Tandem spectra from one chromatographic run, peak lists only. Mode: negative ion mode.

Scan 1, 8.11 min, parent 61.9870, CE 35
[61.987,100.00]
[61.995,16.78]

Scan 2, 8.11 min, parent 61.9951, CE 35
[61.987,100.00]
[61.995,17.27]

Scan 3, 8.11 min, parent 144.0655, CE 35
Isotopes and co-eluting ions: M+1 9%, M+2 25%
[83.049,100.00]
[100.076,68.65]
[144.066,64.26]
[99.925,58.30]
[81.033,19.24]
[118.040,13.27]
[126.055,8.22]
[65.013,7.05]

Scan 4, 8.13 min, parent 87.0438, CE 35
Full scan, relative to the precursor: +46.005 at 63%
[87.044,100.00]
[79.730,3.76]
[66.937,3.65]
[72.985,3.57]

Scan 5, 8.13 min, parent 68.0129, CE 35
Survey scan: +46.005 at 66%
[68.013,100.00]
[50.002,39.33]
[65.997,3.46]
[64.438,1.25]
[55.272,1.22]
[63.371,1.05]
[61.796,1.04]

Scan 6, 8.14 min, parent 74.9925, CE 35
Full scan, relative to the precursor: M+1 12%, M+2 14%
[74.993,100.00]
[59.966,0.87]

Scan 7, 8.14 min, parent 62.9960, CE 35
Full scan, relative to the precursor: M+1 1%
[62.996,100.00]

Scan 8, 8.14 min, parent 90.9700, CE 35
[90.970,100.00]
[74.990,18.41]
[50.002,14.49]
[64.018,4.65]
[75.961,2.87]
[59.966,2.37]
[65.013,2.27]
[59.013,1.30]
[79.946,1.23]
[76.110,1.03]

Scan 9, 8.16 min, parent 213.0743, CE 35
[213.078,100.00]
[64.969,21.04]
[149.116,12.27]
[63.961,9.83]
[147.100,7.62]
[142.004,4.49]
[93.053,3.54]
[141.001,3.36]
[92.049,3.07]
[136.043,2.71]

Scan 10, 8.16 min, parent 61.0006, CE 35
[60.992,100.00]

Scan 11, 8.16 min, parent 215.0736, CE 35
[215.074,100.00]
[66.965,21.12]
[149.116,13.84]
[65.957,10.92]
[148.961,9.75]
[147.100,7.66]
[144.008,5.32]
[144.000,5.11]
[93.053,3.86]
[142.997,3.17]

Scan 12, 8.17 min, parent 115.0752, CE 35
[115.075,100.00]
[74.993,26.46]
[71.049,14.43]
[71.013,11.00]
[73.040,10.19]
[97.930,7.89]
[89.013,6.25]
[68.894,5.44]
[58.026,4.98]
[53.055,4.46]

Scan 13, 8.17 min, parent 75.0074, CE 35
[59.966,100.00]

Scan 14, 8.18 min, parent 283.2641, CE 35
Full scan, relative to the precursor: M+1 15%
[283.264,100.00]
[166.053,0.56]

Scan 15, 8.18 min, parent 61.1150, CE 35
[60.992,100.00]

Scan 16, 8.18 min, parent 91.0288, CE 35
[91.029,100.00]
[74.989,30.64]
[50.002,27.47]
[64.018,4.23]
[59.966,4.15]
[75.961,3.82]
[59.012,2.58]
[65.013,2.39]
[80.035,1.52]

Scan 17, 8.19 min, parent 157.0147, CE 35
[90.970,100.00]
[157.015,87.40]
[93.053,53.52]
[74.993,37.48]
[130.040,23.61]
[92.049,12.38]
[133.984,10.10]
[65.013,6.23]
[115.029,5.49]
[79.980,5.07]

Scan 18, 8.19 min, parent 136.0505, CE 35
[136.051,100.00]
[96.032,44.58]
[65.997,42.58]
[63.961,41.63]
[65.013,41.50]
[81.044,40.60]
[94.040,39.79]
[93.034,35.50]
[92.049,32.08]
[77.964,31.96]

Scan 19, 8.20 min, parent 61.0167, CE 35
[60.992,100.00]

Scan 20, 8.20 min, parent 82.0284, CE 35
[82.029,100.00]
[65.997,10.66]
[66.009,10.32]
[64.018,5.71]
[66.017,2.37]
[73.902,1.93]
[78.949,1.84]

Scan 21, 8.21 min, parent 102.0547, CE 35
[102.055,100.00]
[73.028,72.71]
[61.987,13.22]
[75.993,7.35]
[94.973,3.57]
[66.986,3.25]
[72.903,3.09]

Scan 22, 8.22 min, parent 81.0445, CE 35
[81.045,100.00]
[65.013,19.31]
[64.018,4.92]
[59.928,0.62]
[59.030,0.57]

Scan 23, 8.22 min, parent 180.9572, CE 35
[74.993,100.00]
[140.965,46.61]
[158.975,14.16]
[180.957,3.37]
[80.916,2.49]

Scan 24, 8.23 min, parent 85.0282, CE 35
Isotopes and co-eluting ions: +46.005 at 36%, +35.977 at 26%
[85.028,100.00]
[72.901,13.23]
[63.920,9.31]

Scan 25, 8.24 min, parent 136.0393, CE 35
[63.961,100.00]
[109.039,67.39]
[61.987,62.09]
[106.040,56.49]
[96.032,55.88]
[118.040,51.37]
[86.890,48.27]
[65.997,47.91]
[136.040,47.82]
[67.029,47.35]

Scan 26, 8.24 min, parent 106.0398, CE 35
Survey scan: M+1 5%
[106.040,100.00]
[65.013,13.90]
[64.018,10.79]
[59.995,3.70]
[79.029,0.73]

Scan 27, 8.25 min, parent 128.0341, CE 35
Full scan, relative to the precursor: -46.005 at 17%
[128.034,100.00]
[79.956,8.81]
[72.891,2.95]
[82.028,2.38]
[72.923,1.90]
[57.998,1.80]
[60.895,1.74]

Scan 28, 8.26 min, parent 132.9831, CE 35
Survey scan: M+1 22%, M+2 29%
[132.983,100.00]
[93.000,12.43]
[74.993,8.37]
[65.013,5.20]
[106.040,5.04]
[91.029,3.29]
[74.990,3.20]
[92.032,1.65]
[72.987,1.62]
[67.029,1.51]

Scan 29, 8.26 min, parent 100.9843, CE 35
[74.993,100.00]
[56.995,33.18]
[58.029,13.84]
[60.992,13.84]
[67.016,8.87]
[51.049,8.03]

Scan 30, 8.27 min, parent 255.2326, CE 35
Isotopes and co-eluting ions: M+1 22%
[255.233,100.00]
[172.976,0.93]

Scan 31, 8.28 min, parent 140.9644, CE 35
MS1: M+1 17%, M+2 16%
[74.993,100.00]
[63.961,5.29]
[140.964,2.85]
[75.993,2.32]

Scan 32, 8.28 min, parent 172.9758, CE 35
[154.946,100.00]
[132.983,76.61]
[172.976,65.62]
[74.993,35.89]
[132.056,11.89]
[90.970,9.10]
[91.029,5.44]
[65.013,4.60]
[146.035,4.46]
[67.029,3.67]

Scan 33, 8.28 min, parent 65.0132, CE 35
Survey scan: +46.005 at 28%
[65.013,100.00]
[64.005,1.85]
[64.969,1.00]

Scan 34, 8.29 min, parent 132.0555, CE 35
[91.029,100.00]
[132.056,86.33]
[67.029,73.54]
[105.045,32.96]
[81.045,20.31]
[65.013,15.45]
[74.992,6.07]
[64.018,4.82]
[77.013,3.82]
[93.000,3.37]

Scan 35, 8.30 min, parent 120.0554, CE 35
[120.056,100.00]
[61.987,15.56]
[79.029,3.26]
[65.013,2.87]
[103.919,2.86]
[93.033,2.49]
[69.984,1.90]
[58.990,1.81]

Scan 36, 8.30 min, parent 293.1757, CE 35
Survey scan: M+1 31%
[221.154,100.00]
[236.105,81.74]
[220.146,42.97]
[293.178,28.54]
[71.013,8.81]
[192.115,5.96]
[174.909,3.16]
[134.006,3.16]
[66.904,3.14]
[189.170,2.86]

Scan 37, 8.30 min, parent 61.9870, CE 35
[61.987,100.00]
[61.995,17.04]

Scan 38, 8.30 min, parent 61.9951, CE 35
[61.987,100.00]
[61.995,17.63]

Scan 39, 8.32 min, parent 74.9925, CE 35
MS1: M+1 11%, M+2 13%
[74.993,100.00]
[59.966,0.97]

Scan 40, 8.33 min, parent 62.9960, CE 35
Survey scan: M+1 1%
[62.996,100.00]
[60.992,0.50]

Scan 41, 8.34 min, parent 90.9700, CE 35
[90.970,100.00]
[74.990,17.74]
[50.002,16.32]
[64.018,4.35]
[59.966,3.27]
[75.961,1.84]
[65.013,1.11]
[59.013,1.02]
[80.099,0.85]
[87.934,0.81]

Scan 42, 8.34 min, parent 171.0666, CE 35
[171.067,100.00]
[96.959,58.60]
[144.056,42.24]
[65.013,40.27]
[89.013,28.10]
[105.045,23.65]
[130.040,20.58]
[81.044,14.76]
[127.075,12.31]
[106.040,10.66]

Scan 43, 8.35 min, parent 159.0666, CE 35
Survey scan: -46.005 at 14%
[78.918,100.00]
[159.067,97.90]
[74.993,83.64]
[132.056,75.49]
[106.040,65.53]
[61.987,64.45]
[65.013,52.88]
[85.028,45.41]
[115.075,42.02]
[118.040,37.11]

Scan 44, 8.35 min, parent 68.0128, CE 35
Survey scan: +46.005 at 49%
[68.013,100.00]
[50.002,34.03]
[65.997,2.63]

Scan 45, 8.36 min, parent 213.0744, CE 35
[213.078,100.00]
[64.969,20.92]
[149.115,11.40]
[63.961,9.40]
[147.100,7.05]
[142.004,4.99]
[141.000,3.69]
[92.049,3.13]
[93.053,3.12]
[136.043,2.55]

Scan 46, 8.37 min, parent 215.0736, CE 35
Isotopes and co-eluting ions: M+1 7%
[215.074,100.00]
[66.965,24.00]
[149.116,13.95]
[65.957,11.81]
[148.961,9.88]
[147.100,8.46]
[144.000,5.03]
[144.008,4.71]
[93.053,3.92]
[142.996,3.78]

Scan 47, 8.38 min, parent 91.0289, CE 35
[91.029,100.00]
[74.990,27.53]
[50.002,19.23]
[75.961,5.60]
[64.018,4.96]
[59.966,4.19]
[65.013,2.82]
[59.013,1.65]
[78.927,1.49]
[58.059,1.40]

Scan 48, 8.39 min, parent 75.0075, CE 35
[59.966,100.00]

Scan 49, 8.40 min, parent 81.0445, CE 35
[81.045,100.00]
[65.013,18.68]
[64.018,5.51]

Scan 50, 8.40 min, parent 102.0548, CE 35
[102.055,100.00]
[73.028,62.16]
[61.987,5.77]
[75.993,4.39]
[50.014,3.96]
[74.992,3.77]

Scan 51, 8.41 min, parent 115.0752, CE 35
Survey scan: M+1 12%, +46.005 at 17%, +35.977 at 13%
[115.075,100.00]
[74.993,33.13]
[71.013,15.30]
[73.040,13.85]
[71.049,7.72]
[97.028,6.73]
[66.923,6.23]
[66.945,5.81]
[53.904,4.81]

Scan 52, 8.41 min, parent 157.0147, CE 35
[157.015,100.00]
[90.970,99.80]
[93.053,59.67]
[74.993,36.65]
[130.040,28.10]
[92.049,14.84]
[133.984,10.82]
[65.013,10.39]
[115.029,6.64]
[79.980,5.44]

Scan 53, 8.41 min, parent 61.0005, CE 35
[60.992,100.00]

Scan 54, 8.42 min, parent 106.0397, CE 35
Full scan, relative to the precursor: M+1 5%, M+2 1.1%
[106.040,100.00]
[65.013,13.72]
[64.018,11.09]
[59.995,3.86]
[79.029,0.71]
[64.074,0.63]
[70.978,0.55]
[68.074,0.53]
[93.976,0.51]

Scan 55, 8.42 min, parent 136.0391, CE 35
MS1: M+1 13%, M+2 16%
[136.039,100.00]
[96.032,57.71]
[106.040,47.64]
[77.964,46.47]
[65.997,42.76]
[67.029,39.53]
[118.040,34.07]
[92.050,31.91]
[109.040,28.71]
[94.040,28.25]

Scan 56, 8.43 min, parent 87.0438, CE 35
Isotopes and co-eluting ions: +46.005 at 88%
[87.044,100.00]
[63.984,5.11]
[56.890,4.59]
[63.940,4.18]

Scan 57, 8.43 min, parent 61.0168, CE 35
[60.992,100.00]

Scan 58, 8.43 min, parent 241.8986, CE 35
[109.039,100.00]
[61.987,91.14]
[175.974,47.70]
[85.028,38.06]
[81.044,30.82]
[226.878,30.11]
[74.993,27.21]
[134.010,26.83]
[215.093,26.64]
[96.879,24.98]

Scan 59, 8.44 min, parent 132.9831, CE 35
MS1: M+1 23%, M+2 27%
[132.983,100.00]
[93.000,11.71]
[74.993,10.63]
[65.013,5.02]
[106.040,4.93]
[91.029,4.61]
[74.990,1.91]
[92.032,1.70]
[92.024,1.36]
[67.029,1.25]

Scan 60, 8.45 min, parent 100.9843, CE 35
[74.993,100.00]
[56.995,22.61]
[58.029,17.88]
[60.992,14.52]
[92.905,8.29]

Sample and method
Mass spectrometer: Q Exactive
Study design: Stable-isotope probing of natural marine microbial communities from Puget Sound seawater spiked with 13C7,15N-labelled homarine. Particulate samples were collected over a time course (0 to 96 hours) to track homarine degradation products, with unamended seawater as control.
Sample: material: marine particulate matter on filter; treatment: unamended control (no labelled homarine); latitude and longitude as deposited: 48.15 N, 123.01 W; time: 0 hours; setting: Puget Sound seawater, 8 m depth, summer; method: HILIC negative mode DDA
Data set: Homarine catabolism: Isotope-tracing metabolomics experiments for cruise RC104
